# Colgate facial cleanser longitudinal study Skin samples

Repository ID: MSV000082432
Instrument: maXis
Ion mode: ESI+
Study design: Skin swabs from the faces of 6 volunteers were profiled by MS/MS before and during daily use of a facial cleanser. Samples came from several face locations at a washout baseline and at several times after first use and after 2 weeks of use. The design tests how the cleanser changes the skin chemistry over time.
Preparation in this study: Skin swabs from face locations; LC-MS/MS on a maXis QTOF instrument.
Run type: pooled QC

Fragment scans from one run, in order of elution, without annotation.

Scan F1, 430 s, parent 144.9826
  121.967|900
  122.968|122
  131.963|199
  144.981|1000

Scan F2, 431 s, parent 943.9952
  203.124|134
  281.840|70
  299.200|60
  513.922|175
  616.520|37
  669.005|52
  826.602|97
  845.803|64
  943.999|1000

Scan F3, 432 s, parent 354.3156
  99.064|111
  103.064|118
  117.071|92
  157.107|81
  177.126|102
  205.083|122
  230.139|120
  247.219|81
  283.184|94
  295.154|73
  307.867|88
  313.289|192
  314.000|70
  314.296|90
  331.303|1000
  332.299|178
  349.308|156
  354.319|539

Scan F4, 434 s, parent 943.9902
  271.043|91
  284.862|60
  331.174|59
  353.264|59
  367.195|74
  369.177|72
  397.242|101
  406.146|45
  426.922|77
  565.152|81
  614.929|86
  624.086|57
  640.794|45
  941.484|47
  942.177|27
  943.993|1000

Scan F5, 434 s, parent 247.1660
  124.086|1000
  148.084|47
  185.078|139
  206.142|96
  207.090|74
  247.169|895

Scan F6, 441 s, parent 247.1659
  124.086|1000
  165.114|260
  206.145|69
  247.169|713

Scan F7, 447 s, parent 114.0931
  113.068|209
  114.057|376
  114.091|1000

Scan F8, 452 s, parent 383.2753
  335.347|76
  338.354|119
  347.094|107
  381.332|92
  383.280|1000

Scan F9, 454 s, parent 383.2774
  124.081|167
  147.101|80
  271.234|193
  338.350|190
  367.209|220
  381.234|116
  383.282|1000

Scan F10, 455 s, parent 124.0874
  83.061|42
  105.952|24
  124.089|1000

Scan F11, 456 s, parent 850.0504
  122.936|60
  160.985|83
  247.936|76
  289.952|53
  317.205|78
  348.984|60
  409.001|75
  451.966|68
  471.968|64
  563.976|71
  655.974|78
  675.989|193
  676.991|74
  807.931|55
  808.007|1000
  809.003|195
  810.049|76
  850.048|689

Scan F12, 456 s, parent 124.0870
  123.964|150
  124.087|1000
  124.368|13

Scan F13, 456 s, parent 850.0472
  175.990|48
  246.921|81
  251.122|52
  255.072|48
  263.961|51
  299.916|60
  319.933|134
  322.940|55
  339.955|61
  359.944|73
  523.953|70
  563.963|52
  566.956|49
  655.976|62
  675.982|94
  808.000|1000
  809.004|137
  850.045|461

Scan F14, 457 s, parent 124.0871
  123.097|37
  123.964|291
  124.040|39
  124.087|1000

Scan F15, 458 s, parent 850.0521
  236.971|59
  245.063|65
  245.937|70
  248.911|80
  299.932|92
  319.940|83
  339.955|74
  432.929|59
  471.965|62
  472.985|62
  543.959|87
  583.967|83
  635.969|75
  675.978|268
  695.986|56
  808.002|1000
  808.991|145
  850.042|328

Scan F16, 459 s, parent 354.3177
  101.044|122
  103.058|133
  126.057|136
  135.086|129
  145.110|131
  163.115|95
  181.131|94
  187.029|129
  195.110|95
  205.162|131
  301.247|88
  313.285|133
  314.298|224
  331.302|1000
  332.308|420
  349.318|194
  350.321|118
  354.321|790

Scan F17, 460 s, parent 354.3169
  107.050|96
  115.024|107
  117.069|98
  129.074|115
  131.089|225
  150.106|163
  184.889|119
  230.140|121
  231.138|136
  313.299|169
  314.300|92
  315.297|111
  331.294|540
  332.300|298
  333.306|250
  349.320|106
  350.321|92
  354.321|1000

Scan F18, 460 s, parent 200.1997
  183.098|158
  200.198|1000

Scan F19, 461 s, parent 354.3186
  99.063|93
  135.084|107
  149.095|45
  165.078|66
  223.072|54
  227.211|55
  237.111|48
  241.076|65
  295.085|66
  306.254|71
  309.258|82
  312.264|61
  313.288|194
  331.304|643
  332.307|319
  334.008|60
  334.302|56
  354.321|1000

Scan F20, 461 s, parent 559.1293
  223.067|107
  224.071|61
  225.043|57
  233.168|59
  288.002|48
  291.203|66
  299.093|47
  300.068|36
  303.106|53
  303.201|37
  304.037|34
  348.969|36
  349.166|47
  371.105|115
  373.103|109
  374.088|96
  445.023|35
  559.131|1000

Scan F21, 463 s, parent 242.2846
  85.104|74
  143.144|33
  191.179|43
  200.205|47
  242.288|1000

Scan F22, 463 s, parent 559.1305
  224.061|52
  226.062|59
  227.024|46
  267.008|41
  288.000|57
  298.076|47
  300.062|62
  301.119|50
  315.190|49
  357.072|105
  371.099|44
  372.096|122
  373.103|88
  375.085|25
  506.593|29
  537.932|22
  544.437|55
  559.129|1000

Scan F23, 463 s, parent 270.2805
  110.105|618
  225.215|737
  228.243|1000
  268.099|974

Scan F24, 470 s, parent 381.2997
  111.114|744
  253.098|1000

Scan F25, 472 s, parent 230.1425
  116.976|173
  172.083|177
  184.893|240
  185.121|247
  230.141|1000

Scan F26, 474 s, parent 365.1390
  178.118|96
  195.118|71
  243.102|72
  358.019|28
  363.176|124
  365.135|1000

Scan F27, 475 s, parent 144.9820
  103.959|94
  105.957|16
  121.966|711
  122.970|50
  123.968|21
  131.964|107
  144.984|1000

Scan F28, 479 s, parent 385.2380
  129.071|126
  163.144|167
  175.148|99
  196.863|92
  197.074|139
  230.105|113
  251.129|97
  299.113|136
  323.972|136
  327.281|144
  338.348|309
  339.342|94
  383.201|147
  383.277|249
  383.386|120
  385.235|1000

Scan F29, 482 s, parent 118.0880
  117.110|125
  117.956|136
  118.090|1000
  118.122|44

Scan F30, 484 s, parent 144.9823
  98.056|25
  103.955|99
  121.943|17
  121.965|721
  123.961|14
  131.960|157
  144.980|1000

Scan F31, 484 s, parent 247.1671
  124.085|1000

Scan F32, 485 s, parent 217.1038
  160.085|44
  174.957|159
  217.104|1000

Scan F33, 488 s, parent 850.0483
  227.919|54
  236.960|79
  246.928|42
  257.957|52
  297.930|41
  299.930|100
  319.922|41
  339.941|67
  425.116|46
  431.939|79
  451.968|49
  637.364|41
  675.976|135
  790.997|61
  808.005|1000
  808.991|187
  810.007|63
  850.048|441

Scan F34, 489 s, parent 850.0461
  115.075|68
  216.952|58
  233.980|64
  236.954|81
  246.924|55
  338.941|66
  431.957|81
  449.958|72
  521.962|62
  543.953|68
  563.958|175
  635.956|66
  675.964|120
  790.968|57
  808.005|1000
  808.998|313
  809.996|82
  850.046|497

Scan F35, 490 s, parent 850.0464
  154.994|73
  175.987|76
  250.912|51
  256.972|53
  297.943|57
  317.949|61
  319.935|81
  431.942|51
  451.955|57
  452.942|74
  469.974|52
  563.973|95
  583.960|65
  635.981|57
  655.962|49
  807.999|1000
  809.002|159
  850.048|517

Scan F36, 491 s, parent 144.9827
  103.955|90
  121.966|967
  131.962|139
  144.981|1000

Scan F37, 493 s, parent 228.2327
  90.974|194
  121.102|234
  175.144|194
  210.154|242
  228.235|1000

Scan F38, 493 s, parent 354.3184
  93.013|88
  97.102|89
  99.062|193
  114.077|106
  117.071|81
  131.088|154
  136.085|79
  144.091|70
  147.077|45
  237.132|46
  251.090|54
  253.145|56
  295.263|59
  313.287|88
  331.303|1000
  332.303|285
  349.316|116
  354.317|617

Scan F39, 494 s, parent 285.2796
  113.139|1000
  162.904|645
  219.209|733
  265.252|733

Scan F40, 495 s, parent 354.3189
  95.018|38
  97.101|42
  99.061|45
  101.044|61
  117.073|45
  147.086|42
  149.081|53
  175.117|47
  189.170|42
  270.064|53
  313.293|108
  314.305|44
  331.303|867
  332.304|222
  333.302|73
  335.228|46
  349.320|69
  354.319|1000

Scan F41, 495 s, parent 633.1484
  166.097|50
  225.045|61
  239.090|61
  285.008|50
  287.010|53
  317.104|69
  319.221|65
  322.244|73
  337.108|50
  340.033|53
  357.049|60
  359.036|139
  371.093|128
  372.099|95
  373.104|144
  406.344|50
  431.092|96
  633.150|1000

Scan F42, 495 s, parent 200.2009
  97.099|141
  159.031|34
  200.200|1000

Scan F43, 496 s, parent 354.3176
  75.027|39
  97.048|65
  100.065|34
  113.078|154
  117.067|40
  118.076|46
  131.086|40
  149.096|33
  193.125|55
  248.180|49
  293.227|41
  295.299|42
  313.294|143
  314.302|50
  331.303|1000
  332.308|110
  349.314|57
  354.317|796

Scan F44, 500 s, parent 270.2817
  110.068|162
  111.108|115
  211.209|98
  212.135|90
  270.281|1000

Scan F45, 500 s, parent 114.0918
  102.503|177
  114.090|1000

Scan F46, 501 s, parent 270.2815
  212.235|49
  270.282|1000

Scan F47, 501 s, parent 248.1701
  124.086|1000
  148.086|46
  189.111|130
  191.072|194
  205.104|141
  246.242|204

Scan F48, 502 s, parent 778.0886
  196.011|80
  233.084|67
  243.939|80
  317.943|139
  327.981|102
  332.962|89
  360.191|83
  373.113|76
  401.730|94
  445.108|73
  449.954|75
  545.240|76
  603.544|76
  676.155|75
  693.990|1000
  736.045|194
  776.016|86
  778.077|298

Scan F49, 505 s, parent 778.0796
  189.078|152
  264.275|117
  297.938|110
  299.053|122
  312.336|143
  317.942|202
  319.120|99
  406.358|133
  409.184|154
  430.964|138
  449.962|471
  498.964|117
  503.284|101
  561.998|117
  693.997|1000
  736.021|207
  737.028|110
  778.083|455

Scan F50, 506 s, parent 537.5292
  165.134|129
  203.126|86
  237.170|80
  238.982|96
  254.241|154
  281.295|208
  282.278|1000
  282.702|89
  283.139|60
  283.301|92
  296.948|80
  299.304|409
  300.306|119
  353.970|49
  497.276|60
  535.449|75
  535.522|63
  537.535|732

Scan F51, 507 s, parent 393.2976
  149.025|538
  150.027|187
  182.870|240
  333.147|57
  341.221|103
  375.365|103
  391.241|344
  393.295|1000

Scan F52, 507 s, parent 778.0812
  175.135|156
  210.924|138
  243.938|124
  247.926|140
  279.294|131
  327.134|152
  332.140|124
  337.096|168
  355.083|185
  417.368|129
  541.974|154
  693.934|150
  693.991|1000
  694.989|278
  695.986|168
  725.424|357
  736.031|495
  778.092|299

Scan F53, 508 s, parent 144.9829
  103.954|99
  121.966|1000
  122.967|27
  123.964|21
  131.961|137
  144.981|933

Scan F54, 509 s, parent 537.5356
  135.886|59
  164.927|110
  175.017|80
  197.116|82
  223.060|63
  243.222|66
  281.212|67
  281.299|219
  282.281|1000
  283.288|211
  284.964|60
  299.305|167
  300.310|103
  327.336|117
  425.950|53
  491.449|55
  522.065|60
  535.417|81

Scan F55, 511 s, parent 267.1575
  153.144|46
  179.133|91
  195.107|49
  209.112|327
  210.183|221
  233.223|76
  251.194|84
  265.258|103
  267.156|1000

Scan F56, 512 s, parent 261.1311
  106.000|124
  190.266|30
  216.678|63
  261.131|1000

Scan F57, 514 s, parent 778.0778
  87.044|91
  118.094|76
  157.122|93
  175.137|90
  235.977|111
  265.015|70
  285.019|87
  289.944|84
  295.258|76
  357.946|72
  561.966|117
  581.966|79
  693.987|1000
  694.988|143
  736.047|253
  738.082|87
  761.441|110
  778.080|393

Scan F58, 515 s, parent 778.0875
  117.089|82
  118.102|52
  164.948|61
  237.108|65
  301.079|52
  429.211|65
  429.959|52
  449.961|88
  481.992|62
  541.978|57
  561.990|60
  607.396|54
  693.995|1000
  695.003|61
  736.044|186
  737.026|64
  775.577|57
  778.094|283

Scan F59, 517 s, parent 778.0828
  175.129|258
  225.929|192
  235.924|174
  273.696|153
  297.927|164
  339.104|127
  393.205|125
  429.936|231
  449.956|186
  469.960|147
  521.940|161
  541.951|174
  541.977|229
  676.957|125
  693.985|1000
  694.991|247
  736.040|769
  778.081|460

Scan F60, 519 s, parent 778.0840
  117.089|157
  175.131|93
  225.930|82
  233.182|84
  243.945|91
  247.010|73
  429.094|108
  429.951|79
  447.954|99
  462.973|90
  541.955|97
  561.964|118
  619.362|84
  693.985|1000
  694.981|150
  736.039|243
  737.032|103
  778.075|459

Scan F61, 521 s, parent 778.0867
  87.044|151
  117.090|199
  175.133|240
  205.110|81
  216.942|87
  233.174|124
  256.963|171
  273.188|82
  295.942|119
  297.924|132
  429.955|113
  449.961|104
  561.966|95
  681.502|82
  693.991|1000
  694.987|226
  736.033|336
  778.089|261

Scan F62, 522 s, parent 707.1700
  175.135|99
  224.062|98
  227.038|55
  233.175|107
  255.057|58
  285.013|104
  297.090|65
  341.025|94
  349.833|89
  357.078|183
  371.104|99
  373.087|60
  373.112|114
  430.091|67
  446.129|97
  447.120|130
  448.106|68
  707.166|1000

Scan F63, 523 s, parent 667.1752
  193.141|224
  239.090|344
  240.095|171
  255.158|200
  284.107|177
  284.818|177
  285.007|306
  286.005|168
  299.058|397
  309.279|185
  324.987|188
  333.127|174
  359.026|1000
  376.096|165
  401.994|221
  420.013|200
  429.083|591
  430.089|353

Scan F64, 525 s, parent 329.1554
  95.089|158
  111.121|205
  164.112|227
  173.129|155
  239.236|218
  249.050|161
  270.276|240
  284.811|155
  310.309|104
  327.250|322
  327.382|41
  329.156|1000

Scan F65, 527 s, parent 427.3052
  137.094|132
  169.122|184
  177.156|49
  222.088|199
  390.969|147
  425.282|334
  425.369|79
  427.305|1000

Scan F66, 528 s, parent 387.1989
  82.943|137
  132.092|30
  151.150|190
  162.982|71
  274.187|129
  293.852|51
  327.004|91
  339.224|107
  341.191|236
  342.194|71
  345.336|41
  385.228|63
  385.286|201
  387.198|1000

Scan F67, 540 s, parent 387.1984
  205.083|93
  227.194|109
  251.133|96
  311.214|67
  327.139|49
  327.255|153
  339.341|222
  341.189|231
  342.756|80
  344.986|147
  349.196|87
  385.226|73
  385.269|116
  387.194|1000

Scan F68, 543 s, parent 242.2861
  167.106|78
  181.151|38
  200.098|101
  200.198|53
  223.141|108
  242.284|1000

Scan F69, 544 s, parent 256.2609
  97.097|168
  165.865|40
  177.094|152
  177.164|112
  179.104|104
  211.016|126
  256.259|1000

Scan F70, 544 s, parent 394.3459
  151.091|101
  165.123|111
  179.088|81
  252.187|93
  265.127|99
  277.135|60
  322.249|111
  323.239|93
  333.292|89
  336.279|95
  337.197|89
  341.274|81
  349.118|111
  392.126|62
  394.346|1000

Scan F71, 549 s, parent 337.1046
  97.100|53
  125.136|45
  157.129|34
  167.153|60
  277.129|31
  295.120|29
  302.153|23
  303.303|34
  306.234|38
  319.283|27
  321.330|49
  322.320|46
  335.112|30
  335.181|82
  335.252|29
  337.104|1000

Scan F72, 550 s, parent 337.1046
  95.087|60
  128.109|38
  139.116|51
  167.991|35
  177.096|40
  181.122|35
  181.945|40
  261.262|29
  279.111|33
  279.266|46
  293.172|40
  303.303|36
  317.248|55
  318.214|47
  320.176|31
  321.320|86
  335.207|85
  337.106|1000

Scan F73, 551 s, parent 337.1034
  109.065|90
  190.158|61
  223.138|53
  254.248|37
  259.168|51
  291.191|60
  302.182|18
  303.301|56
  322.314|105
  337.106|1000

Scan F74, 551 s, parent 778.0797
  115.079|45
  225.928|54
  235.979|44
  245.946|52
  246.918|52
  297.930|89
  338.937|54
  414.941|45
  429.950|114
  439.990|80
  449.967|62
  541.966|57
  561.974|157
  693.991|1000
  695.003|143
  696.021|52
  736.041|324
  778.086|443
